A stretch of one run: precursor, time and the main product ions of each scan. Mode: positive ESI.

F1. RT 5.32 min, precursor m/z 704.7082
m/z = 73.0330,80.0592,87.0493,89.0649,102.0734,111.0789,113.0660,117.0974,124.0875,131.0774,133.0932,134.0964,144.0844,146.1018,155.1073,159.1099,166.0992,168.1162,175.1054,177.1216,178.1257,188.1128,221.1506
I = 141,136,152,682,340,37,42,69,363,69,999,46,85,185,111,31,71,56,54,400,33,33,95

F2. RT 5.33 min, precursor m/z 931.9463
m/z = 73.0333,80.0593,87.0491,89.0649,102.0733,113.0657,117.0977,124.0874,131.0777,133.0933,134.0970,144.0847,146.1017,155.1077,159.1103,166.0984,168.1165,175.1058,177.1218,178.1254,190.1309,199.1365,219.1357,221.1509,265.1790
I = 42,62,128,455,199,56,68,250,80,999,68,38,195,160,30,33,68,83,474,42,30,73,35,136,38

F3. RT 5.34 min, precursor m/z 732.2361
m/z = 73.0333,80.0596,87.0495,89.0652,102.0737,111.0794,113.0665,115.0820,117.0977,124.0879,131.0779,133.0937,134.0972,146.1022,155.1082,159.1109,168.1169,175.1064,177.1224,178.1258,199.1368,221.1510
I = 119,121,147,595,321,31,43,31,65,347,73,999,70,201,145,33,61,54,430,40,37,85

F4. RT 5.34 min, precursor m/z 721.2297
m/z = 73.0332,80.0596,87.0494,89.0652,102.0737,111.0794,113.0663,117.0981,124.0879,131.0779,133.0937,134.0970,146.1023,155.1082,159.1113,168.1168,175.1062,177.1225,178.1257,199.1365,221.1511
I = 116,129,145,563,336,37,40,66,378,75,999,64,193,140,32,60,52,411,36,31,79

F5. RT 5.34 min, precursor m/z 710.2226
m/z = 73.0330,80.0596,87.0494,89.0652,90.0691,102.0736,111.0790,113.0666,117.0978,124.0880,131.0784,133.0936,134.0970,146.1024,155.1080,159.1108,168.1169,175.1065,177.1224,178.1266,199.1366,221.1518
I = 132,145,154,619,31,361,36,38,55,378,66,999,67,198,135,30,52,58,422,40,35,82

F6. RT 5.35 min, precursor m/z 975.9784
m/z = 73.0331,80.0595,87.0494,89.0652,102.0737,113.0666,117.0978,124.0878,131.0778,133.0936,134.0976,144.0851,146.1024,155.1080,159.1109,168.1168,175.1066,177.1226,178.1256,190.1311,199.1367,219.1348,221.1509,265.1796
I = 36,53,127,444,172,48,88,237,80,999,62,32,191,149,36,82,80,523,39,32,74,35,145,51

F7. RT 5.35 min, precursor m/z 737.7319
m/z = 73.0330,80.0596,87.0494,89.0652,102.0737,111.0792,113.0662,117.0979,124.0877,131.0777,133.0937,134.0975,144.0852,146.1023,155.1081,159.1107,166.0993,168.1167,175.1065,177.1225,188.1144,199.1363,221.1510
I = 122,129,164,658,348,35,42,67,380,69,999,50,80,194,110,31,62,68,54,430,32,31,93

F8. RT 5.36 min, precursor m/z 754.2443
m/z = 73.0326,80.0589,87.0487,89.0644,102.0728,111.0784,113.0652,115.0809,117.0969,124.0868,131.0766,133.0925,134.0961,146.1010,155.1067,159.1092,168.1151,175.1050,177.1208,178.1245,199.1350,221.1492
I = 114,122,154,593,325,31,43,30,71,364,73,999,65,193,144,33,68,60,431,37,45,84

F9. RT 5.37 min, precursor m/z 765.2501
m/z = 73.0326,80.0589,87.0487,89.0644,102.0727,113.0655,115.0812,117.0967,124.0868,131.0767,133.0924,134.0960,146.1009,155.1066,159.1095,168.1152,175.1049,177.1208,178.1242,199.1350,221.1492
I = 98,99,136,534,304,40,30,67,353,76,999,67,204,143,33,72,61,441,36,41,83

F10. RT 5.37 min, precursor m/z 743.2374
m/z = 73.0326,80.0590,87.0486,89.0645,102.0727,111.0783,113.0651,117.0966,124.0868,131.0768,133.0925,134.0963,146.1010,155.1065,168.1149,175.1048,177.1208,178.1241,199.1349,221.1489
I = 109,103,135,566,328,40,36,59,374,77,999,59,192,147,75,50,432,33,42,87

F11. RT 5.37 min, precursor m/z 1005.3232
m/z = 73.0325,80.0588,87.0488,89.0645,102.0727,113.0653,117.0967,124.0867,131.0765,133.0925,134.0961,146.1009,155.1068,159.1097,161.1251,168.1152,175.1053,177.1207,178.1240,190.1289,199.1351,219.1334,221.1492,265.1768,309.2061
I = 34,38,143,445,162,53,85,233,97,999,67,172,135,41,33,92,95,535,44,38,66,42,143,51,34

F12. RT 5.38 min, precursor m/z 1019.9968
m/z = 73.0328,80.0588,87.0486,89.0644,102.0727,113.0654,117.0966,124.0869,131.0767,133.0924,134.0959,146.1010,155.1066,159.1096,161.1251,166.0978,168.1149,175.1049,177.1207,178.1235,190.1292,199.1352,219.1340,221.1490,265.1781,309.2056
I = 35,47,134,450,157,53,83,225,104,999,64,184,128,37,38,31,82,100,531,45,43,70,45,154,56,33

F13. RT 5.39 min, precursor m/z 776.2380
m/z = 73.0305,80.0568,87.0462,89.0620,102.0700,113.0625,117.0938,124.0834,131.0732,133.0889,134.0924,146.0971,155.1024,159.1053,168.1107,175.1003,177.1161,178.1196,199.1295,221.1435
I = 96,112,136,538,314,41,66,371,76,999,70,211,154,34,76,58,433,37,42,92

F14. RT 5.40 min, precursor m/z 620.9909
m/z = 73.0306,80.0567,87.0464,89.0620,90.0657,102.0700,111.0757,113.0625,115.0778,117.0935,124.0834,131.0732,133.0889,134.0925,146.0968,155.1025,168.1105,175.1003,177.1160,221.1432
I = 204,190,167,731,31,440,45,33,35,54,412,66,999,56,176,105,46,40,360,55

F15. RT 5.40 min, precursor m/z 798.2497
m/z = 73.0306,80.0566,87.0463,89.0620,102.0700,111.0755,113.0622,117.0936,124.0835,131.0731,133.0888,134.0923,146.0971,155.1025,159.1053,168.1107,175.1001,177.1160,178.1193,199.1297,221.1432
I = 87,95,140,522,293,31,46,70,357,76,999,64,209,146,32,75,70,455,38,49,98

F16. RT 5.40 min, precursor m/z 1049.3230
m/z = 73.0307,80.0571,87.0463,89.0619,102.0700,113.0622,117.0935,124.0834,131.0731,133.0888,134.0923,146.0970,155.1024,159.1051,161.1211,166.0936,168.1104,175.1006,177.1160,178.1192,190.1245,199.1298,219.1275,221.1434,243.1564,265.1707,309.1976
I = 34,40,122,457,150,51,93,205,97,999,63,175,141,47,38,30,87,103,535,43,42,77,43,160,35,60,32

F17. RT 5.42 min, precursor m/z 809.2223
m/z = 73.0274,80.0532,87.0424,89.0580,102.0656,113.0575,117.0883,124.0780,131.0673,133.0830,134.0864,146.0905,155.0957,159.0978,168.1034,175.0921,177.1082,178.1118,199.1206,221.1333,265.1584
I = 89,101,134,551,300,42,73,356,78,999,57,215,146,37,74,64,455,35,47,95,30

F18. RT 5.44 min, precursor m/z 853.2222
m/z = 73.0251,80.0508,87.0400,89.0554,102.0624,113.0539,117.0851,124.0743,131.0634,133.0791,134.0827,146.0863,155.0911,159.0934,168.0983,175.0874,177.1031,178.1066,190.1103,199.1148,221.1268,265.1511
I = 83,89,146,509,270,49,78,328,83,999,60,216,144,40,87,73,473,37,32,53,109,32

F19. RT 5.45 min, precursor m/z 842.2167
m/z = 73.0252,80.0509,87.0401,89.0554,102.0625,113.0543,117.0851,124.0743,131.0634,133.0791,134.0825,146.0863,155.0911,159.0934,168.0983,175.0873,177.1029,178.1064,190.1102,199.1146,221.1266,265.1513
I = 82,87,144,517,266,47,71,360,84,999,63,224,152,37,86,78,482,41,36,47,110,30

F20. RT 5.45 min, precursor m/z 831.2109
m/z = 73.0252,80.0507,87.0401,89.0556,102.0626,111.0672,113.0541,115.0697,117.0853,124.0743,131.0632,133.0790,134.0823,146.0862,155.0910,159.0937,168.0983,175.0870,177.1029,178.1063,190.1104,199.1151,221.1269
I = 81,104,145,528,282,32,39,31,70,358,86,999,65,231,153,36,82,65,478,35,31,54,107

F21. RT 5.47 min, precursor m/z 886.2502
m/z = 73.0259,80.0517,87.0409,89.0565,102.0636,113.0553,117.0864,124.0758,131.0651,133.0806,134.0840,144.0712,146.0880,155.0930,159.0952,168.1003,175.0891,177.1051,178.1086,190.1125,199.1175,221.1296,265.1537
I = 71,76,141,502,236,51,80,317,92,999,63,31,216,145,40,88,77,473,41,38,58,125,38

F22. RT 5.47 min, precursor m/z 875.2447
m/z = 73.0261,80.0516,87.0410,89.0565,102.0636,113.0553,117.0864,124.0758,131.0652,133.0807,134.0841,146.0879,155.0929,159.0952,168.1001,175.0893,177.1051,178.1085,190.1121,199.1173,221.1293,265.1537
I = 70,88,140,486,247,49,82,318,90,999,63,213,157,40,92,80,480,39,39,63,118,39

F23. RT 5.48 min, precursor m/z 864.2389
m/z = 73.0260,80.0517,87.0408,89.0565,102.0637,113.0554,115.0710,117.0862,124.0758,131.0652,133.0806,134.0841,146.0879,155.0930,159.0952,168.1001,175.0900,177.1052,178.1085,190.1123,199.1174,221.1294,265.1545
I = 81,80,133,532,270,49,34,86,356,83,999,66,220,142,49,99,72,480,44,33,62,117,32

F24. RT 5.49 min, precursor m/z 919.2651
m/z = 73.0260,80.0515,87.0406,89.0562,102.0635,113.0548,117.0861,124.0753,131.0646,133.0802,134.0836,144.0706,146.0875,155.0922,159.0947,166.0831,168.0997,175.0886,177.1045,178.1074,190.1118,199.1169,219.1127,221.1285,265.1529
I = 64,71,140,511,227,58,81,298,91,999,63,35,205,136,43,34,88,83,491,41,41,60,30,131,42

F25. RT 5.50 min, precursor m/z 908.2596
m/z = 73.0260,80.0514,87.0405,89.0562,102.0633,113.0549,115.0705,117.0860,124.0753,131.0645,133.0802,134.0834,144.0705,146.0875,155.0923,159.0949,166.0825,168.0999,175.0887,177.1045,178.1078,190.1118,199.1166,219.1129,221.1286,265.1531
I = 66,78,146,499,257,58,32,95,306,90,999,65,35,219,145,46,38,94,90,511,33,36,62,34,126,39

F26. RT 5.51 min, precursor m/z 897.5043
m/z = 73.0259,80.0512,87.0407,89.0561,102.0632,113.0551,115.0701,117.0859,124.0751,131.0648,133.0802,134.0834,144.0706,146.0874,155.0923,166.0830,168.0996,175.0885,177.1043,178.1076,190.1115,199.1163,221.1284,265.1526
I = 67,78,137,483,238,59,35,84,323,72,999,59,38,213,131,42,97,82,487,44,43,55,117,41

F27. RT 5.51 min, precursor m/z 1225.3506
m/z = 87.0405,89.0561,102.0631,113.0548,117.0860,124.0752,131.0644,133.0801,134.0831,144.0705,146.0873,155.0922,157.0785,159.0949,161.1103,166.0829,168.1000,175.0884,177.1042,178.1077,190.1113,199.1165,219.1130,221.1286,243.1409,265.1532,309.1771,353.2002
I = 136,453,89,68,106,139,102,999,67,56,116,78,35,45,47,57,80,123,531,47,43,51,49,162,33,72,51,32

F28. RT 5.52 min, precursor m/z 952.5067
m/z = 73.0236,80.0492,87.0381,89.0536,102.0604,113.0515,117.0828,124.0719,131.0609,133.0764,134.0796,144.0669,146.0833,155.0880,159.0902,166.0779,168.0948,175.0836,177.0994,178.1029,188.0894,190.1066,199.1111,219.1066,221.1224,265.1448
I = 61,65,150,518,204,55,92,269,91,999,58,57,210,126,45,53,88,88,506,43,30,48,64,36,133,46

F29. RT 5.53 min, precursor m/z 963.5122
m/z = 73.0237,80.0491,87.0382,89.0537,102.0606,113.0516,115.0668,117.0827,124.0719,131.0609,133.0764,134.0800,144.0667,146.0832,155.0880,159.0900,161.1052,166.0782,168.0950,175.0837,177.0994,178.1027,188.0896,190.1062,199.1110,219.1066,221.1225,265.1451
I = 50,60,144,471,200,58,30,91,271,87,999,63,62,208,125,43,32,54,102,90,514,37,44,48,69,36,143,48

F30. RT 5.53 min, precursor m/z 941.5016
m/z = 73.0237,80.0494,87.0382,89.0536,102.0602,113.0517,115.0671,117.0830,124.0719,131.0607,133.0764,134.0797,144.0668,146.0833,155.0878,159.0909,161.1058,166.0784,168.0950,175.0836,177.0994,178.1026,188.0896,190.1065,199.1110,219.1068,221.1225,265.1456
I = 59,76,141,495,240,68,34,84,293,91,999,60,57,211,135,44,30,56,92,93,503,35,39,52,55,30,120,44

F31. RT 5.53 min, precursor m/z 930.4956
m/z = 73.0241,80.0487,87.0381,89.0538,102.0603,113.0521,115.0673,117.0825,124.0719,131.0606,133.0764,134.0802,144.0668,146.0833,155.0880,159.0903,166.0777,168.0944,175.0839,177.0996,178.1027,188.0896,190.1057,199.1106,221.1229,265.1452
I = 59,75,120,463,236,45,31,87,313,86,999,69,58,238,139,43,59,84,91,492,44,41,43,66,129,38

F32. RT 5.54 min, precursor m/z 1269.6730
m/z = 87.0383,89.0536,102.0605,113.0518,115.0664,117.0823,124.0720,131.0609,133.0764,134.0794,144.0662,146.0832,155.0879,157.0743,159.0899,161.1056,166.0785,168.0945,175.0836,177.0994,178.1023,188.0899,190.1062,199.1112,219.1068,221.1224,265.1457,309.1685
I = 131,445,71,73,37,96,126,105,999,63,48,108,79,42,55,55,53,73,117,527,42,48,35,43,56,165,77,50

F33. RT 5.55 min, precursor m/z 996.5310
m/z = 73.0237,80.0493,87.0384,89.0537,102.0605,113.0520,117.0828,124.0721,131.0610,133.0765,134.0800,144.0666,146.0834,155.0880,159.0899,166.0786,168.0952,175.0838,177.0996,178.1026,188.0899,190.1070,199.1115,210.1014,219.1061,221.1226,265.1456,309.1686
I = 51,51,145,495,176,59,92,256,100,999,66,80,197,107,44,84,94,95,509,39,62,45,62,36,40,163,49,35

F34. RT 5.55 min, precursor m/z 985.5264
m/z = 73.0236,80.0494,87.0383,89.0538,102.0607,113.0518,117.0829,124.0720,131.0608,133.0765,134.0799,144.0668,146.0835,155.0880,157.0745,159.0903,166.0784,168.0949,175.0839,177.0995,178.1025,188.0903,190.1065,199.1111,219.1071,221.1226,265.1456,309.1687
I = 40,46,148,504,191,66,104,293,87,999,66,90,199,129,36,43,98,88,97,575,49,61,41,73,45,156,69,32

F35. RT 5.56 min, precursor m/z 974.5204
m/z = 73.0238,80.0488,87.0387,89.0538,102.0606,113.0520,115.0673,117.0831,124.0721,131.0610,133.0767,134.0797,144.0668,146.0836,155.0877,159.0907,166.0781,168.0948,175.0839,177.0997,178.1030,188.0895,190.1065,199.1109,210.1024,219.1065,221.1233,265.1448
I = 57,42,141,496,179,65,40,94,260,104,999,60,106,200,118,43,86,91,81,539,46,66,42,55,43,47,149,50

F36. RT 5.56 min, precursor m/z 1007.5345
m/z = 73.0239,80.0492,87.0384,89.0538,102.0606,113.0521,117.0827,124.0721,131.0610,133.0764,134.0802,144.0670,146.0835,155.0880,157.0746,159.0900,166.0786,168.0950,175.0838,177.0995,178.1024,188.0902,190.1068,199.1112,210.1016,221.1229,265.1461,309.1692
I = 43,45,120,471,141,58,98,210,104,999,70,107,187,108,39,49,105,94,100,533,44,83,48,56,60,155,56,45

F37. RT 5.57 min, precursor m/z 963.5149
m/z = 73.0237,80.0490,87.0382,89.0537,102.0602,113.0515,115.0672,117.0829,124.0718,131.0602,133.0764,134.0805,144.0667,146.0830,155.0878,159.0913,166.0784,168.0948,175.0841,177.1001,188.0899,190.1059,199.1112,201.0973,210.1000,221.1222,232.1139,265.1449
I = 49,47,131,493,208,56,38,87,217,85,999,53,130,216,101,48,134,95,82,539,56,51,45,35,39,161,34,52

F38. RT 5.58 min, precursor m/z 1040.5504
m/z = 73.0236,87.0383,89.0538,102.0610,113.0514,117.0826,124.0725,131.0617,133.0766,134.0795,144.0668,146.0839,155.0883,159.0897,166.0784,168.0951,175.0838,177.0997,178.1034,188.0897,190.1075,199.1111,210.1022,219.1072,221.1226,232.1122,254.1246,265.1454
I = 42,134,436,105,54,92,171,111,999,61,142,168,81,42,159,80,103,504,41,91,49,43,71,47,146,69,49,58

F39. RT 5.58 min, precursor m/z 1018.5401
m/z = 87.0385,89.0537,102.0603,113.0524,115.0671,117.0826,124.0723,131.0610,133.0766,134.0804,144.0669,146.0836,155.0890,159.0903,161.1056,166.0785,168.0954,175.0829,177.0997,178.1023,188.0893,199.1109,210.1020,219.1083,221.1229,232.1134,254.1252,265.1462
I = 115,450,145,64,44,120,204,97,999,65,180,151,65,58,48,172,88,74,539,52,135,55,90,54,151,72,52,59

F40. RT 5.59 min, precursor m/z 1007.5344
m/z = 73.0235,87.0384,89.0538,102.0602,113.0517,117.0826,124.0719,131.0614,133.0769,134.0795,144.0666,146.0838,155.0884,159.0902,161.1067,166.0782,168.0958,175.0829,177.0997,178.1037,188.0905,190.1068,199.1116,210.1018,221.1226,232.1127,265.1461,1006.0015
I = 41,139,597,170,44,106,211,84,999,62,179,192,76,55,43,178,69,91,608,47,150,42,66,80,168,76,60,40

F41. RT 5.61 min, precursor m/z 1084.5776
m/z = 73.0247,87.0394,89.0548,102.0619,113.0540,117.0846,124.0728,131.0630,133.0782,134.0811,144.0685,146.0849,155.0902,157.0754,166.0803,168.0971,175.0862,177.1019,178.1057,188.0920,199.1135,210.1037,221.1245,232.1151,254.1272,265.1474,309.1717,1084.5624
I = 53,150,553,122,63,136,177,108,999,86,261,155,96,78,268,83,95,542,55,225,56,136,195,101,105,55,61,327

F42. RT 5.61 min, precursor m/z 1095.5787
m/z = 87.0393,89.0551,102.0611,113.0538,117.0841,124.0739,131.0619,133.0782,134.0816,144.0685,146.0856,155.0915,157.0767,159.0920,166.0801,168.0972,175.0863,177.1018,188.0923,201.1003,210.1039,221.1259,232.1165,254.1285,287.1309,309.1729,419.2032,1095.5677
I = 110,543,84,55,95,131,53,999,80,177,139,59,75,61,213,54,96,577,207,57,98,150,61,101,51,67,46,319

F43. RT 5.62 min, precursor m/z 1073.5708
m/z = 87.0400,89.0550,102.0617,113.0538,115.0683,117.0830,124.0738,131.0615,133.0784,134.0823,144.0694,146.0850,155.0880,157.0753,159.0920,161.1092,166.0799,168.0975,175.0854,177.1022,188.0930,190.1085,210.1038,221.1245,232.1156,254.1277,265.1505,299.1219
I = 156,623,171,62,73,133,251,98,999,140,298,99,110,95,134,74,243,115,110,585,220,92,116,210,150,74,68,81

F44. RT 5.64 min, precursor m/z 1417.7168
m/z = 339.2567,357.2679,358.2712,359.2723,375.2779,376.2802,749.5469,767.5553,768.5621,847.5102,865.5236
I = 48,999,239,33,233,56,39,74,41,43,46

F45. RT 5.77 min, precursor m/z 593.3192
m/z = 89.0580,124.0735,133.0827,180.0976,181.1010,303.1630,304.1660,343.1571,344.1635,468.2377
I = 36,70,40,999,114,517,101,117,90,95

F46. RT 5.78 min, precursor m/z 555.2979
m/z = 73.0273,80.0543,87.0420,89.0577,102.0650,115.0733,123.0373,123.0760,124.0781,133.0827,142.9339,144.0723,146.0928,163.0691,166.0856,177.0885,177.1077,181.0795,188.0995,197.0737,209.0737,221.1308,267.1117,295.1075,295.1458,349.1837,493.1786,555.2975
I = 367,100,140,849,504,86,171,84,285,999,79,103,142,107,115,90,364,222,118,101,122,105,82,110,95,89,80,260

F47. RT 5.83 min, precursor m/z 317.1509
m/z = 120.0814,121.0920,123.0790,124.0762,138.0901,160.0412,166.0862,180.1017,181.1048,196.0634,204.0334,206.0479,222.0441,224.0585,240.0535,242.0702,258.0632
I = 94,33,53,128,102,32,38,999,100,61,223,129,164,125,168,72,85

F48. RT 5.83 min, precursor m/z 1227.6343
m/z = 313.1489,329.1161,347.1283,365.1392,452.1822,508.2099,509.2138,615.3131,616.3140,617.2897,618.2952,619.2934,631.2784,632.2842,633.2936,634.2955,635.2885,637.2954,638.2990,639.3109,1223.5989,1224.6046,1225.6168,1227.6289
I = 55,36,77,44,44,135,39,206,40,169,71,31,999,464,507,158,61,433,152,79,104,247,415,164

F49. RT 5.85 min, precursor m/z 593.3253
m/z = 124.0744,180.0995,181.1029,303.1661,304.1695,343.1607,344.1674,468.2431
I = 54,999,109,421,74,57,45,38

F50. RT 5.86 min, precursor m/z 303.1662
m/z = 91.0521,96.0800,97.0628,107.0835,109.0977,111.0779,115.0741,120.0783,121.0874,123.0793,124.0753,134.0931,136.1069,137.0961,138.0875,147.0751,150.1002,157.0202,162.0923,179.1069,180.0993,181.1034
I = 40,71,38,60,38,44,47,233,73,134,220,68,67,44,77,38,39,39,71,40,999,139

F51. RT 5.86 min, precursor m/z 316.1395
m/z = 109.1005,111.0429,120.0795,121.0873,123.0791,124.0732,137.0972,138.0901,147.1153,149.0570,175.0240,180.0993,181.1012,188.0378,196.0624,204.0281,206.0449,210.0401,214.0706,222.0409,224.0544,240.0513,242.0663,258.0631,261.1432
I = 39,34,100,47,49,38,47,89,30,32,37,999,132,34,34,118,320,31,33,144,216,101,179,90,39

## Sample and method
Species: Homo sapiens
MS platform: maXis
Extract: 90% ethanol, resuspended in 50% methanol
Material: feces (swab extract)
Method: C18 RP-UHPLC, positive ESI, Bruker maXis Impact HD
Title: feeding study
Tags: human, fecal, swab wash test
